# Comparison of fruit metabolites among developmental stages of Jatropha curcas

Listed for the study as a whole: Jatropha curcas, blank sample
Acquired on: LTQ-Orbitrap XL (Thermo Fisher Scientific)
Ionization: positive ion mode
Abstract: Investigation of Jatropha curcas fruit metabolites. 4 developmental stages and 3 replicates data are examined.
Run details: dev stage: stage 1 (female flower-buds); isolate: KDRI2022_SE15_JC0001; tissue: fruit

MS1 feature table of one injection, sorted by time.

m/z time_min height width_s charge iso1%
381.463 4.88 9.3e4 22 - -
531.420 4.88 9.3e4 19 - -
265.008 4.88 9.2e4 19 - -
182.956 4.88 8.8e4 29 - -
526.901 4.88 8.5e4 19 - -
357.001 4.88 8.5e4 22 - -
199.227 4.88 8.4e4 15 - -
400.948 4.88 8.2e4 19 - -
424.956 4.90 7.1e5 24 - -
188.077 4.90 2.9e5 27 - -
151.040 4.90 2.8e5 21 - -
170.047 4.90 2.1e5 30 - -
366.965 4.90 1.6e5 22 - -
444.984 4.90 1.6e5 22 1 31
475.429 4.90 1.6e5 18 1 50
113.010 4.90 1.5e5 27 - -
367.963 4.90 1.4e5 21 - -
223.982 4.90 1.4e5 22 - -
584.892 4.90 1.4e5 16 - -
582.916 4.90 1.1e5 18 3 83
490.610 4.90 9.4e4 16 3 119
471.913 4.90 9.3e4 15 - -
288.956 4.90 8.7e4 25 - -
111.061 4.90 8.4e4 22 - -
282.478 4.90 8.2e4 15 - -
151.032 4.93 4.9e5 6 - -
139.527 4.93 4.2e5 28 - -
283.026 4.93 2.7e5 28 - -
329.006 4.93 2.6e5 25 - -
123.041 4.93 2.4e5 22 - -
427.950 4.93 1.9e5 22 - -
111.006 4.93 1.5e5 21 - -
146.030 4.93 1.1e5 27 - -
518.922 4.93 1.1e5 19 - -
174.025 4.93 9.8e4 27 - -
469.915 4.93 9.1e4 22 - -
582.394 4.93 8.3e4 15 - -
612.887 4.93 7.9e4 24 - -
382.929 4.95 7.6e5 24 - -
151.038 4.95 6.3e5 18 - -
